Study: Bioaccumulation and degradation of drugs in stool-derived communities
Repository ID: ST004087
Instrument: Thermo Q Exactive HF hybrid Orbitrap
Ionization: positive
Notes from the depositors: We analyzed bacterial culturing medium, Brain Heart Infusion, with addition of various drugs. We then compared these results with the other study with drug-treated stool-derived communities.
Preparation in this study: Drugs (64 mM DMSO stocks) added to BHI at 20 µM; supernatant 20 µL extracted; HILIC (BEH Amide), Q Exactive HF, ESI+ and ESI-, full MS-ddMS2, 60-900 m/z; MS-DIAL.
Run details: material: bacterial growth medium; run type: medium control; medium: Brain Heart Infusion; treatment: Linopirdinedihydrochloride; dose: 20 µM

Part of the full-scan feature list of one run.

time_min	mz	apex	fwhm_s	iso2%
1.34	224.0918	7.1e5	9	-
1.34	275.1601	6.8e5	9	-
1.36	251.1027	7.7e5	8	-
1.36	180.0880	5.3e5	8	-
1.36	338.1689	4.9e5	10	-
1.36	102.0553	4.0e5	17	-
1.36	74.0969	3.5e6	16	-
1.36	86.0968	2.9e6	10	-
1.36	201.1023	2.0e6	8	-
1.36	201.1234	1.9e6	10	-
1.36	316.1867	1.6e6	20	-
1.36	125.1074	1.0e6	7	-
1.36	136.0951	6.8e5	7	-
1.36	184.0969	6.7e5	10	-
1.36	257.1133	5.9e5	7	-
1.36	364.1851	5.1e5	12	-
1.36	286.1761	5.0e5	14	-
1.36	288.1958	4.0e5	6	-
1.36	119.0898	3.9e5	10	-
1.36	223.1078	3.9e5	12	-
1.36	268.1448	3.8e5	10	-
1.36	121.0650	3.2e5	10	-
1.37	197.0922	1.1e6	7	-
1.37	169.1336	6.8e5	10	-
1.38	161.0921	2.8e6	6	-
1.38	190.1074	1.5e6	15	-
1.38	136.0618	1.0e6	9	-
1.38	172.0968	6.7e5	17	-
1.38	143.0815	4.3e5	8	-
1.39	249.0845	6.3e5	5	-
1.40	322.0486	1.3e6	6	-
1.40	397.2447	8.8e5	10	-
1.40	115.0868	6.9e5	7	-
1.40	507.1177	6.0e5	5	-
1.40	253.1911	4.5e5	12	-
1.40	453.2710	4.4e5	23	-
1.40	202.1802	4.3e5	19	-
1.41	492.1180	8.7e5	6	-
1.41	250.0589	6.5e5	7	-
1.41	273.1598	4.4e5	17	-
1.42	316.1293	1.4e6	7	-
1.42	212.1124	3.6e5	3	-
1.43	445.1809	4.7e5	5	-
1.44	193.1336	8.6e5	14	-
1.44	414.2432	5.0e5	11	-
1.44	254.1026	3.9e5	6	-
1.45	125.0711	4.5e6	38	-
1.45	128.0820	2.9e6	7	-
1.45	84.0812	1.8e6	5	-
1.45	215.1025	1.7e6	15	-
1.45	435.2215	1.5e6	9	-
1.45	246.1125	1.4e6	10	-
1.45	142.0976	9.1e5	7	-
1.45	430.2667	6.4e5	11	-
1.45	263.1504	5.6e5	12	-
1.45	390.2023	4.5e5	9	-
1.45	232.1189	4.4e5	16	-
1.45	299.0327	4.2e5	7	-
1.45	315.1554	3.3e5	7	-
1.45	60.0450	3.5e6	13	-
1.45	110.0352	1.0e6	7	-
1.45	127.0616	9.0e5	7	-
1.46	81.0175	2.9e6	9	-
1.46	213.1002	8.6e5	8	-
1.46	203.1026	3.7e5	8	-
1.46	112.0760	3.6e5	10	-
1.47	74.0969	3.8e6	6	-
1.47	413.2396	2.1e6	11	-
1.47	312.0278	9.7e5	7	-
1.47	222.0873	5.6e5	9	-
1.47	240.0842	5.0e5	5	-
1.47	128.0455	3.7e5	5	-
1.47	177.1023	3.3e5	9	-
1.47	225.1598	1.2e6	12	-
1.47	395.1594	6.5e5	5	-
1.47	417.1413	4.0e5	5	-
1.48	218.1024	4.4e6	5	-
1.48	206.0458	1.8e6	8	-
1.48	267.0774	1.1e6	9	-
1.48	222.0198	7.3e5	8	-
1.48	198.1125	3.4e5	13	-
1.49	81.0175	2.3e6	5	-
1.49	200.0918	1.5e6	14	-
1.50	248.1026	1.3e6	7	-
1.50	244.1181	3.4e5	10	-
1.51	312.1343	2.3e6	10	-
1.51	181.0608	1.2e6	7	-
1.51	127.0391	9.9e5	9	-
1.51	572.3080	9.1e5	9	-
1.51	307.1500	7.6e5	9	-
1.51	239.1754	7.4e5	11	-
1.51	186.0761	6.7e5	13	-
1.52	130.0864	2.9e6	7	-
1.52	178.0975	1.4e6	9	-
1.52	218.0847	8.5e5	9	-
1.53	267.1452	2.8e6	9	-
1.53	154.0863	2.8e6	8	-
1.53	118.1228	1.8e6	7	-
1.53	290.1534	8.7e5	8	-
1.53	183.0765	5.5e5	7	-
1.53	229.1220	3.6e5	4	-
1.54	104.1073	3.8e6	5	-
1.54	142.1227	1.2e6	10	-
1.54	198.0874	6.3e5	8	-
1.54	151.1230	3.6e5	12	-
1.54	130.0864	3.3e6	3	-
1.54	287.1634	6.4e5	5	-
1.55	181.0971	1.3e6	9	-
1.55	268.1485	4.2e5	7	-
1.55	154.0499	4.1e5	5	-
1.55	71.0860	4.1e5	9	-
1.56	134.0965	5.0e5	7	-
1.56	120.0657	3.9e5	21	-
1.56	61.2732	3.7e5	8	-
1.56	428.1522	3.5e5	5	-
1.56	191.0485	2.9e6	5	5
1.56	230.0482	1.6e6	5	-
1.56	366.1848	9.0e5	3	-
1.56	332.2002	8.9e5	6	-
1.56	150.0914	7.4e5	16	-
1.56	426.1905	7.2e5	5	-
1.56	139.0866	5.9e5	10	-
1.56	305.1529	5.2e5	3	-
1.56	273.1235	4.6e5	7	-
1.56	558.2925	4.1e5	9	-
1.56	79.0242	3.5e5	7	-
1.57	154.0975	1.8e6	6	-
1.57	204.0867	5.6e5	8	-
1.57	433.1751	3.8e5	5	-
1.57	323.1239	3.5e5	5	-
1.58	121.0762	1.9e6	5	-
1.58	225.1234	8.6e5	22	-
1.58	130.1227	8.3e5	7	-
1.58	248.1127	5.5e5	10	-
1.58	224.9957	4.6e5	7	-
1.58	174.0762	3.3e5	12	-
1.58	237.1597	1.6e6	7	-
1.58	145.0761	1.5e6	6	-
1.58	98.0967	1.4e6	6	-
1.58	144.1019	1.1e6	9	-
1.58	101.1076	1.1e6	7	-
1.59	319.1183	4.2e6	3	6
1.59	138.0914	1.0e6	9	-
1.60	136.0503	5.0e5	6	-
1.60	361.1733	4.9e5	4	-
1.60	316.1497	4.5e5	8	-
1.60	202.1438	3.4e5	13	-
1.60	148.0968	3.5e6	9	-
1.60	211.1077	1.8e6	4	-
1.60	380.1499	1.3e6	4	-
1.62	195.1493	1.9e6	7	-
1.62	343.0588	8.3e5	7	-
1.62	259.1441	8.1e5	13	-
1.62	228.1342	6.9e5	7	-
1.62	265.1175	5.1e5	7	-
1.62	423.1316	3.7e5	4	-
1.62	250.1286	3.6e5	9	-
1.62	141.1023	2.8e6	6	-
1.62	463.2413	2.5e6	3	-
1.62	140.0819	1.9e6	5	-
1.62	570.3133	1.5e6	3	-
1.62	165.1023	1.3e6	10	-
1.62	209.1285	1.3e6	5	-
1.62	212.1281	1.2e6	11	-
1.62	277.0132	9.5e5	5	-
1.62	232.1445	9.5e5	8	-
1.62	257.1283	9.0e5	7	-
1.62	417.0954	7.9e5	4	-
1.62	235.9867	6.4e5	5	-
1.62	230.1399	5.5e5	29	-
1.62	185.0921	5.1e5	10	-
1.62	345.2132	4.9e5	2	-
1.62	384.0853	4.8e5	7	-
1.62	645.3213	4.3e5	3	-
1.62	236.1644	4.2e5	5	-
1.62	117.0660	4.1e5	5	-
1.63	315.1451	1.3e6	6	-
1.63	195.1686	9.3e5	6	-
1.63	374.1744	8.2e5	5	-
1.63	623.3399	7.1e5	7	-
1.63	364.2230	6.3e5	4	-
1.63	439.2550	6.2e5	7	-
1.63	136.5078	5.9e5	4	-
1.63	116.1072	5.7e5	9	-
1.63	158.1540	5.3e5	61	-
1.63	135.6181	4.8e5	4	-
1.63	188.1645	4.8e5	8	-
1.63	379.1064	4.3e5	4	-
1.63	215.9955	3.6e5	5	-
1.63	350.1691	3.6e5	8	-
1.63	315.1703	3.5e5	3	-
1.63	383.1673	3.4e5	4	-
1.64	195.1129	2.1e6	4	-
1.64	507.2429	1.6e6	3	-
1.64	227.1501	1.3e6	6	-
1.64	338.0797	1.2e6	7	-
1.64	119.0353	9.5e5	5	-
1.64	360.2129	6.5e5	6	-
1.64	376.1868	6.0e5	6	-
1.64	60.7828	5.7e5	5	-
1.64	60.7838	4.3e5	5	-
1.64	592.2951	4.1e5	3	-
1.64	781.3066	3.8e5	3	-
1.65	284.1605	8.9e5	6	-
1.65	271.1656	7.0e5	28	-
1.65	155.1179	7.0e5	9	-
1.65	539.1796	6.1e5	5	-
1.65	457.2657	4.7e5	10	-
1.65	126.0662	3.3e5	5	-
1.65	293.1469	3.2e5	3	-
1.65	354.1343	3.1e6	4	-
1.65	428.2140	1.1e6	4	-
1.65	154.1057	6.7e5	7	-
1.65	103.0545	4.4e5	7	-
1.65	302.1710	4.2e5	14	-
1.65	328.9154	3.6e5	10	-
1.65	331.2240	3.4e5	5	-
1.66	340.1690	7.9e5	3	-
1.66	541.1229	5.8e5	3	-
1.66	115.0868	5.7e5	4	-
1.66	287.0696	4.7e5	5	-
1.67	222.1125	3.9e6	6	-
1.67	74.0969	3.7e6	7	-
1.67	169.0608	2.3e6	4	-
1.67	229.1183	2.3e6	10	-
1.67	179.1179	8.1e5	18	-
1.67	113.1075	8.0e5	7	-
1.67	171.1128	7.5e5	6	-
1.67	285.1441	7.0e5	3	-
1.67	99.0556	5.8e5	4	-
1.67	158.0925	5.7e5	4	-
1.67	253.1547	4.7e5	7	-
1.67	176.1070	3.8e5	6	-
1.67	536.3078	3.6e5	8	-
1.67	98.0716	3.5e5	13	-
1.67	379.1725	3.3e6	3	-
1.67	84.0812	3.2e6	11	-
1.67	97.0764	2.8e6	5	-
1.67	258.1350	1.6e6	2	-
1.67	267.1703	8.2e5	7	-
1.67	241.0618	8.0e5	3	-
1.67	281.0334	6.0e5	4	-
1.67	147.1129	3.8e5	6	-
1.67	208.0693	3.3e5	2	-
1.67	148.0605	3.2e5	11	-
1.68	159.0278	3.9e6	3	-
1.68	155.0815	2.6e6	5	-
1.68	138.0428	2.5e6	2	-
1.68	245.0768	9.0e5	4	-
1.68	175.1190	6.6e5	5	-
1.68	149.0234	6.4e5	62	-
1.68	216.1018	5.4e5	4	-
1.68	355.1184	5.2e5	2	-
1.68	189.1135	5.2e5	6	-
1.68	264.1375	5.0e5	6	-
1.68	415.1976	4.4e5	3	-
1.68	377.1003	3.6e5	2	-
1.69	295.0663	1.2e6	4	-
1.69	192.1595	1.1e6	4	-
1.69	128.0820	1.0e6	4	-
1.69	217.1184	9.9e5	6	-
1.69	175.0017	9.7e5	4	-
1.69	170.0924	8.4e5	4	-
1.69	119.0163	4.1e5	3	-
1.69	89.5072	4.1e5	10	-
1.69	435.0349	3.8e5	2	-
1.69	278.1136	3.0e6	5	-
1.69	81.0174	2.3e6	15	-
1.69	113.0348	2.1e6	4	-
1.69	213.1233	1.6e6	22	-
1.69	236.9706	1.2e6	4	-
1.69	345.0018	1.1e6	3	-
1.69	182.1037	9.1e5	2	-
1.69	277.9971	7.4e5	3	-
1.69	89.0601	6.2e5	66	-
1.69	340.0227	5.0e5	3	-
1.69	194.0812	4.2e5	4	-
1.69	165.0790	3.8e5	3	-
1.69	381.0493	3.5e5	3	-
1.70	74.0969	4.5e6	2	-
1.70	102.1029	2.9e6	4	-
1.70	138.0429	2.8e6	2	-
1.70	100.0760	2.0e6	17	-
1.70	225.1597	9.4e5	5	-
1.70	486.1763	8.6e5	2	-
1.70	210.1349	4.7e5	2	-
1.70	195.0990	3.8e5	3	-
1.70	612.3507	3.6e5	4	-
1.71	111.0555	3.0e6	20	-
1.71	120.0558	3.0e6	4	-
1.71	284.1394	2.4e6	5	-
1.71	254.1233	2.4e6	3	-
1.71	144.0808	2.1e6	3	-
1.71	100.1124	2.0e6	6	-
1.71	118.1228	1.9e6	5	-
1.71	215.1022	1.0e6	6	-
1.71	211.1441	9.4e5	13	-
1.71	161.1074	7.8e5	2	-
1.71	237.0967	7.6e5	3	-
1.71	297.1455	7.4e5	2	-
1.71	566.0926	6.9e5	2	-
1.71	163.0866	6.7e5	4	-
1.71	259.0789	6.7e5	3	-
1.71	163.0601	6.3e5	4	-
1.71	257.1497	5.7e5	5	-
1.71	221.1284	4.9e5	7	-
1.71	134.0713	4.8e5	4	-
1.71	260.1856	4.5e5	3	-
1.71	324.2283	4.4e5	3	-
1.71	101.0343	4.0e5	2	-
1.71	451.1606	3.9e5	2	-
1.71	282.1545	3.8e5	2	-
1.71	236.1504	3.3e5	2	-
1.71	146.0713	3.1e6	4	-
1.71	98.5123	2.2e6	14	-
1.71	458.0616	1.2e6	2	-
1.71	125.0905	7.6e5	7	-
1.71	67.2761	6.1e5	5	-
1.71	185.1285	5.1e5	5	-
1.71	346.1872	5.1e5	4	-
1.71	152.0706	4.9e5	4	-
1.71	133.0609	4.0e5	3	-
1.72	74.0969	4.1e6	5	-
1.72	60.0813	1.0e6	5	-
1.72	302.1136	8.1e5	4	-
1.72	269.3387	6.8e5	5	-
1.72	266.8776	5.9e5	5	-
1.72	92.0372	5.0e5	14	-
1.72	95.0495	4.3e5	5	-
1.72	85.0846	4.2e5	4	-
1.73	368.0288	2.9e6	5	-
1.73	363.0499	2.4e6	6	-
1.73	136.0756	1.4e6	3	-
1.73	483.2180	1.1e6	5	-
1.73	319.1612	9.3e5	2	-
1.73	350.1556	8.5e5	4	-
1.73	274.2741	8.2e5	6	-
1.73	144.1132	7.7e5	4	-
1.73	213.1346	7.3e5	5	-
1.73	87.0921	6.1e5	3	-
1.73	146.0924	4.4e5	2	-
1.73	145.0608	3.7e5	3	-
1.73	110.0203	4.2e6	18	-
1.73	160.1081	1.7e6	5	-
1.73	313.1618	1.3e6	4	-
1.74	128.1071	3.2e6	4	-
1.74	116.1435	2.2e6	17	-
1.74	522.1030	2.0e6	3	-
1.74	589.1195	1.4e6	4	-
1.74	467.1997	1.1e6	4	-
1.74	156.1383	6.4e5	8	-
1.74	130.1591	6.2e5	11	-
1.75	268.1172	3.3e6	4	-
1.75	216.0855	1.9e6	39	-
1.75	113.7250	1.5e6	2	-
1.75	195.1605	1.2e6	4	-
1.75	296.0327	1.1e6	6	-
1.75	245.1282	1.1e6	4	-
1.75	269.1859	9.6e5	5	-
1.75	67.2771	5.2e5	2	-
1.75	201.0870	1.2e6	4	-
1.75	213.0868	1.1e6	4	-
1.75	124.0757	7.6e5	5	-
1.75	301.1545	6.7e5	6	-
1.75	193.0641	5.0e5	3	-
1.75	329.0052	4.8e5	27	-
1.76	435.0821	2.1e6	4	-
1.76	255.0174	1.1e6	4	-
1.76	186.1236	1.1e6	4	-
1.76	635.1606	8.1e5	3	-
1.77	230.1441	3.7e6	3	-
1.77	113.7258	1.5e6	2	-
1.77	229.0972	1.2e6	6	-
1.77	440.1085	1.1e6	3	-
1.77	261.1445	1.0e6	7	-
1.77	186.9810	6.1e5	8	-
1.77	114.4085	1.8e6	3	-
1.77	104.1244	1.6e6	2	-
1.77	136.0482	1.2e6	5	-
1.77	103.1314	1.1e6	15	-
1.77	327.0499	8.3e5	3	-
1.77	89.5072	4.7e5	6	-
1.78	213.9909	7.4e5	4	-
1.78	106.0688	3.0e6	3	-
1.78	114.0915	1.5e6	6	-
1.78	292.1291	9.5e5	2	-
1.78	110.5218	5.0e5	5	-
1.79	89.0423	3.8e6	3	-
1.80	102.0916	3.1e6	4	-
1.80	168.0961	6.3e5	5	-
1.80	154.0974	5.2e5	2	-
1.80	170.1288	5.1e5	2	-
1.80	104.4055	4.4e6	3	-
1.80	103.8102	3.7e6	3	-
1.80	312.1918	1.9e6	4	-
1.80	103.8080	1.2e6	2	-
1.80	164.0568	6.6e5	3	-
1.81	81.0339	2.8e6	3	-
1.81	149.0235	5.5e5	3	-
1.82	207.2068	3.6e6	2	-
